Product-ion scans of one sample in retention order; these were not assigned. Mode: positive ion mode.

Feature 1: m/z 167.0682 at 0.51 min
 Peak m/z    Height
  84.9574         3
  97.0272         3
 107.0483         5
 107.0875         6
 109.0255         8
 120.0413         6
 120.0807       100
 121.0278         3
 121.0634         9
 121.0829        15
 123.0422         6
 131.0464         4
 138.9866         5
 139.0337         8
 139.0765         5
 143.0330         8
 149.0565         8
 149.1016         7
 150.0611         3
 151.0958         5
 155.0430         5
 161.0620         4
 164.0336         6
 167.0684        61

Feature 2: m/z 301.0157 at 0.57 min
 Peak m/z    Height
  98.0959         5
  98.9784         7
 107.0870         5
 123.1155         5
 133.0572         7
 140.0367         8
 141.0513         5
 146.0685         7
 152.0551         5
 158.0397        10
 161.0702         6
 163.0101         6
 169.0249         6
 169.0633         7
 177.0366         6
 182.1135         6
 183.0559         5
 185.0828        31
 186.0172         8
 186.0883        26
 189.0044         9
 193.0691         7
 202.1148         6
 204.0318        13
 219.0683         5
 221.0568       100
 221.1796         5
 222.0555         8
 223.0549        34
 224.0619         7
 245.0128         6
 256.0559         6
 298.0316         5
 299.0227         5
 299.1011         8
 301.0173        11

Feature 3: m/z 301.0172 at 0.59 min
 Peak m/z    Height
  81.0335         5
  81.0718         6
  98.9742         7
 103.0435         5
 107.9492         5
 126.0560         6
 130.0763         5
 139.0040         5
 141.0881         6
 145.0441         5
 157.0681         5
 158.0693         6
 170.0696         6
 180.0408         7
 182.0434         5
 185.0809        30
 186.0894        32
 187.0719         5
 187.0960         7
 193.0945         5
 204.0305        16
 206.0296         6
 219.0447        10
 221.0571       100
 222.0565        13
 223.0561        17
 223.1065         6
 225.0617         6
 230.0375         5
 243.0630         5
 260.1306         5
 265.0734         5
 299.1042        16
 299.1426        12
 299.1672         9
 301.0162        16

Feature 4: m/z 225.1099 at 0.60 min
 Peak m/z    Height
 108.0404         5
 109.0622         4
 125.0699         4
 126.0570         6
 138.0648         5
 143.0889         5
 149.0951         6
 154.0830         7
 161.0472         5
 162.0533         5
 163.1152         4
 175.0526         5
 178.0851         6
 179.1437         6
 182.0865         6
 184.1518         4
 196.0962         4
 202.0345         4
 203.0626         8
 206.0781         5
 209.0894         6
 225.1085       100

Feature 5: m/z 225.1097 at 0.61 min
 Peak m/z    Height
  97.0299         6
 116.9858         6
 121.0663         7
 126.0433         6
 127.0366         3
 131.9658         4
 132.9361         7
 136.0419         7
 136.0749         5
 140.0515         4
 142.0474         3
 154.0569         5
 154.9402         4
 161.9980         7
 163.0323         4
 163.0899         4
 167.0754         5
 180.0743         5
 181.0467         7
 182.0772         3
 185.0762         6
 189.0891         5
 191.0346         4
 196.0694         4
 206.0885         4
 208.0841         4
 209.0950         5
 225.1084       100

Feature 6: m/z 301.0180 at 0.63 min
 Peak m/z    Height
 101.0092         4
 127.0048         4
 131.0591         5
 143.0632         4
 152.0321         4
 156.0781         4
 163.0431         4
 164.1122         5
 167.0682         8
 168.0535         4
 169.0689         6
 170.0702         5
 171.1018         5
 179.1021         4
 181.0596         5
 185.0850        15
 186.0898        42
 195.0706         5
 198.0286         4
 204.0319        10
 205.0330         5
 205.1172         4
 206.0326        10
 209.0799         5
 214.0868         5
 219.9897         4
 221.0581       100
 222.0602        26
 223.0528        22
 223.0843         6
 225.0881         4
 235.0579         4
 269.0659         4
 283.1819         4
 299.0997         6
 299.1468        18

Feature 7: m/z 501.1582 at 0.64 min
 Peak m/z    Height
 111.0636        11
 112.0875         9
 137.0643        10
 167.0598        11
 173.0455         8
 185.1060         8
 192.1111         7
 203.1342         8
 213.0189         7
 217.0979         9
 243.0346        12
 245.0340         8
 249.9973         7
 254.9292         8
 258.0893         8
 261.0698         9
 265.0197         7
 275.1367         7
 299.0820         8
 299.1178        10
 301.0396         8
 313.1159         8
 314.1019         8
 327.0454         8
 329.0315         8
 329.0900         9
 340.9485         9
 349.0231        11
 362.0627         9
 371.0386         8
 379.0791         9
 409.1349        11
 413.0280         8
 466.1056         7
 483.0694         8
 501.1550       100

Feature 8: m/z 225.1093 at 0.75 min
 Peak m/z    Height
 107.0472         3
 119.0849         4
 133.0278         4
 134.9958         3
 146.0591         5
 148.0266         3
 151.0715         5
 151.0997         5
 161.0449         4
 165.0498         3
 166.0575         3
 166.0874         4
 167.0681         3
 177.0950         4
 178.0857         3
 182.0099         3
 187.0682         4
 198.1829         4
 204.9820         6
 206.0764        12
 209.1533         3
 213.0475         4
 221.0099         3
 225.1086       100

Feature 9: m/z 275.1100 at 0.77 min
 Peak m/z    Height
  83.0478         4
  83.0903         6
  84.9600         6
  85.0278         7
  95.0492         9
 107.0656         5
 185.0979         5
 188.1065         5
 192.0586         7
 195.0676         6
 202.1143         6
 206.0659         7
 219.1067         4
 223.1351        15
 232.1511         5
 239.0655         8
 241.1040         5
 247.0436         6
 249.0266         6
 256.1246         8
 258.1744         8
 259.1169        12
 260.1150         4
 269.0691         4
 275.1104       100

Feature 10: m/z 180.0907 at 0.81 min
 Peak m/z    Height
  98.0325         5
 118.0474        14
 125.0938         5
 127.0462         5
 135.0606         8
 136.0487         5
 140.0021         4
 143.1063         7
 145.0119         4
 147.0282         5
 153.0528         6
 154.0716         4
 162.0880        12
 163.0232         8
 167.0602         7
 171.0856       100
 180.0898        23

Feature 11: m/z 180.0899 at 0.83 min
 Peak m/z    Height
  95.0499         3
 111.0754         4
 118.0465        10
 121.0645         4
 127.0395         4
 137.0883         5
 139.0150         5
 140.0405         4
 143.1071         4
 144.0602         5
 144.1122         4
 145.0177         4
 145.0731         3
 149.0166         5
 151.0735         5
 157.0883         6
 158.0825         4
 159.0457         4
 163.0267         4
 163.0758         5
 164.0681         4
 165.0575         3
 167.0826         7
 169.0621         5
 171.0872       100
 172.0985         6
 173.0044         4
 173.0492         4
 177.0427         6
 180.0885        77

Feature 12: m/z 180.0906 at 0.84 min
 Peak m/z    Height
  83.0461         2
  97.0970         2
 107.0720         3
 107.0865         2
 118.0469        11
 121.0303         3
 125.0645         3
 126.0512         5
 127.0527         8
 136.0569         4
 138.9946         3
 143.1068        12
 144.0697         3
 145.0125         2
 145.0501         5
 151.0394         3
 151.9317         3
 152.9561         2
 157.0705         5
 158.9964         3
 160.0628         5
 162.0792         6
 169.9515         2
 171.0853        96
 172.0569         2
 173.0721         5
 180.0900       100

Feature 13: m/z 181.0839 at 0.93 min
 Peak m/z    Height
  83.0443         9
 118.0467        12
 123.0426         5
 126.0233         9
 128.0472        10
 133.0196         6
 133.0536         9
 141.9592         6
 143.1053         7
 144.0643         8
 150.9609         5
 159.0265         6
 159.9692        11
 163.0492         7
 165.0738        11
 171.0855        33
 173.0505         5
 175.0255         5
 176.9823         7
 177.0400         6
 178.0466         6
 181.0813       100

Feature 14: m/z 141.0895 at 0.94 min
 Peak m/z    Height
  79.0126         5
  81.0833         5
  83.0858         4
  85.0658         6
  95.0719         5
  95.0879        15
  97.0652       100
  97.1012         5
  97.9900         5
  98.0683         6
  99.0810        10
 107.0815         3
 108.0912         4
 108.9578         3
 109.0405         5
 113.0972        29
 115.0284         6
 117.0390         4
 118.0461        50
 122.0452         5
 123.0480         5
 123.9915         5
 124.0404         4
 125.0597         4
 125.0954        37
 127.0511        36
 128.0405         4
 130.1659         5
 138.0560         5
 139.0407         6
 141.0927        58

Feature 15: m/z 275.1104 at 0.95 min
 Peak m/z    Height
  96.0503         7
 126.0448         6
 160.0822         5
 169.1215         6
 179.0798        10
 181.0508         8
 183.0917         4
 187.0208         4
 203.1365         7
 211.0930         4
 213.0832         8
 217.1086         9
 220.0202         8
 221.0688         7
 235.0950         8
 244.0643         5
 257.1028         4
 275.1115       100

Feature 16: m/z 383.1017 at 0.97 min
 Peak m/z    Height
 142.9455         5
 145.0501         8
 157.0843         5
 176.0717         4
 181.0898        15
 182.0862         4
 183.1014        30
 185.0373         6
 190.0838         8
 203.0258         5
 207.0629         7
 211.1028        10
 221.0771        11
 223.0303         6
 223.0932        36
 224.0629         7
 225.1083       100
 226.1116         6
 226.1456         8
 227.0666         4
 227.0851         8
 227.1261        10
 229.0541         7
 230.0924         5
 233.0499         5
 245.0998         6
 246.9845         6
 265.0845         6
 269.0617         6
 272.0201         5
 274.1951         5
 282.0610         4
 296.0826         6
 340.1599         5
 351.1388         7
 365.3132         7

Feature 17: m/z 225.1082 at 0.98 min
 Peak m/z    Height
  83.0828         6
 123.1086         6
 148.1601         5
 159.0702        14
 161.0947         5
 161.9747         7
 171.0667        10
 180.0908         8
 181.0464        14
 182.0850         5
 184.0625         8
 189.0785         9
 192.0624         5
 207.0611         6
 207.0974         6
 208.0911         6
 212.0745         6
 225.1093       100

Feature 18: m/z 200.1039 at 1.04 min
 Peak m/z    Height
 111.0888         3
 127.0338         6
 135.0803         6
 135.9468         5
 140.0387         5
 153.0888        11
 156.1007         4
 156.1397         5
 159.0490         5
 163.0742         3
 164.0607         6
 167.1026         5
 168.0713         4
 170.9776         5
 177.0424         3
 181.0840         7
 182.0914         6
 183.0979         3
 188.0340         6
 200.1059       100

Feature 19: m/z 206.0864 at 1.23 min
 Peak m/z    Height
  97.0680        24
 116.9750        26
 120.0631        19
 121.0623        19
 123.0569        38
 127.1098        33
 137.0366        25
 141.0903        18
 142.0997        21
 147.0422       100
 147.9417        18
 150.0324        24
 151.0692        21
 155.1039        22
 165.0250        21
 169.0789        21
 171.0314        16
 174.0735        28
 177.0668        30
 181.0078        23
 182.0479        27
 187.0844        36
 187.1010        50
 188.0702        31
 191.0240        18
 196.0393        47
 196.0767        49
 197.0819        25

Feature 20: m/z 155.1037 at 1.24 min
 Peak m/z    Height
  95.0127         8
  95.0896         6
  99.0460         5
 109.0281         7
 109.0656         5
 109.1089         8
 112.9901         8
 113.0443         7
 113.0605        11
 113.0968        10
 113.9479        10
 113.9640         5
 131.0028        11
 131.9723        12
 132.0405        13
 137.0612         8
 137.0954        12
 140.0319         8
 142.0594        11
 146.9931         6
 147.0377         8
 153.0877        11
 155.1056       100

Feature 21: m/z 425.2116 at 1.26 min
 Peak m/z    Height
  83.0494         3
 125.0844         5
 153.0221         3
 191.0587         3
 205.0607         4
 207.1032         5
 208.0596         3
 208.0923         4
 209.0739         4
 209.1293         5
 213.1044         3
 217.0814         4
 223.0951        61
 224.0952         5
 225.1090       100
 226.1109         7
 227.1185         9
 227.7846         3
 228.0860         3
 228.1274         4
 233.1131         4
 241.1063         3
 244.0916         4
 251.0807         5
 255.0817         4
 261.1521         4
 273.0724         3
 291.0848        11
 291.1296         4
 300.0894         4
 323.1160         4
 349.1516         4
 364.1947         3
 381.2066         3
 383.4081         4
 393.0403         4

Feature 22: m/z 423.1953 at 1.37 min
 Peak m/z    Height
 167.1086         2
 193.0926         2
 210.0659         2
 221.0804         4
 223.0933       100
 224.0961        12
 225.0691         2
 225.1095        26
 226.1192         3
 291.0900         3
 309.1003         2
 348.1475         2
 373.9868         3

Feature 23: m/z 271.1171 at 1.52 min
 Peak m/z    Height
 112.0770         7
 119.0170        12
 124.9875         8
 125.0515         6
 126.0719         8
 157.0616         9
 158.0823         8
 165.0862         7
 169.0546         5
 169.0661         8
 171.0620         8
 175.1407         6
 182.0571         8
 191.0998         6
 211.0751         5
 212.9469         8
 223.0418         8
 225.0480        11
 228.1129        15
 229.0071         5
 229.0395         8
 245.0845         8
 247.0246         5
 251.1355        12
 253.1766         6
 257.0320         7
 271.1201       100

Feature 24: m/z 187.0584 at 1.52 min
 Peak m/z    Height
  81.0723        13
 109.0683        10
 111.0061         7
 113.0250         6
 127.0360        24
 128.9857         5
 138.0624         8
 141.0484        12
 141.9580         8
 144.9564         6
 145.9125         8
 151.0759        17
 154.9072         7
 155.0356       100
 156.0692        11
 164.9974        11
 169.0843         8
 173.0516        11
 175.0659         8
 181.9574         8
 187.0613        30

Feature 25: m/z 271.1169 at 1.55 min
 Peak m/z    Height
 134.0451         5
 137.0897         8
 140.9900        16
 157.0255        10
 161.1289         7
 165.0931        11
 168.0718         6
 170.0520         5
 179.0681         7
 179.9920         8
 184.0916         9
 186.0914         5
 198.0831         7
 201.0062         5
 209.0781         8
 209.1126         6
 210.0416        11
 212.0683         5
 214.0710         7
 224.0984         8
 227.0274         8
 228.1107        13
 229.1129         9
 233.0692         9
 246.2113         6
 249.0432        16
 252.1194         7
 261.0717         6
 269.1309         8
 271.1162       100

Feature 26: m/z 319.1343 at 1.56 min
 Peak m/z    Height
 123.0392         4
 139.0366         4
 149.1062         5
 158.9976         6
 161.0586         3
 183.1023         3
 185.1341         4
 187.0642         3
 189.0753         6
 189.1251         3
 193.1232         6
 195.0185         4
 207.0804         7
 217.0357         3
 230.0583         4
 231.0424         4
 250.1492         4
 251.0762         6
 252.1643         3
 254.0448         3
 257.0600         3
 259.2408         3
 261.1403         4
 263.0720         3
 263.1660         4
 273.0714         5
 274.0781         3
 283.1635         4
 300.1862        10
 301.1533         3
 302.0502         3
 303.1386         9
 317.1599         3
 319.1349       100

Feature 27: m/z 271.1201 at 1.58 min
 Peak m/z    Height
 109.1044         4
 117.0386         8
 143.1035         5
 156.0129         7
 158.0722         7
 163.0313         5
 166.0675         5
 167.0715         5
 169.0628         8
 171.0720        10
 181.0549         7
 194.0604         6
 196.0730         7
 197.1128         8
 209.0619         6
 211.0844         6
 213.0698        10
 215.0555         5
 219.0614         6
 226.0981        11
 227.0616         6
 228.1109         8
 229.1186         5
 235.1111         6
 237.1027         5
 241.0768         4
 253.1061         5
 253.1616         6
 254.0770         5
 255.9138         6
 269.1251         8
 271.1179       100

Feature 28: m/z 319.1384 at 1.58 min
 Peak m/z    Height
  91.0536        28
 121.0986        32
 141.0911        58
 144.1090        47
 155.0800        35
 161.0628        74
 163.0194        56
 179.0709        54
 193.0814        37
 233.1082        58
 249.0356        44
 251.0906        35
 256.0826        35
 260.0497        49
 261.1269        30
 264.1330        28
 275.1024        39
 278.0866        63
 279.0739        44
 279.7739        40
 281.0107        61
 281.0531        33
 282.0320        68
 297.0751        44
 300.1762        63
 303.1447       100
 304.2570        54
 309.1032        47
 317.1442        32

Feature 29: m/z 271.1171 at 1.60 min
 Peak m/z    Height
 113.0427         6
 123.1155         7
 125.0978         5
 138.0937         5
 141.1360        10
 147.0805         6
 149.0543         9
 151.0355         8
 155.0564         8
 168.0550         6
 170.0709        11
 181.0599        11
 186.0900        17
 194.0869         9
 200.9393         6
 206.9944         7
 209.0698         6
 212.0666        15
 213.0741        16
 217.0511         6
 223.0687         9
 226.0973         8
 228.1123        11
 229.1133         5
 229.1481         6
 237.1442         9
 241.9285        10
 249.0304         8
 253.1077         6
 271.1161       100

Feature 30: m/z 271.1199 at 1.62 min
 Peak m/z    Height
  98.0660         4
 100.0486         3
 112.9846         3
 137.0609         3
 138.1284         3
 145.0322         3
 159.0222         5
 166.0716         4
 167.1040         3
 169.0865         4
 181.0504         4
 187.1495         3
 188.0380         5
 188.0793         3
 190.0627         3
 193.0403         6
 211.0718         3
 211.0934         3
 212.0712        10
 213.0746         3
 222.0468         4
 224.0868         3
 228.0777         3
 228.1115         9
 229.1134         3
 235.0487         3
 235.0947         3
 239.1067         4
 240.0294         3
 246.9745         3
 253.1574         4
 254.1165         3
 261.0612         3
 265.0199         3
 269.0930         3
 271.1205       100
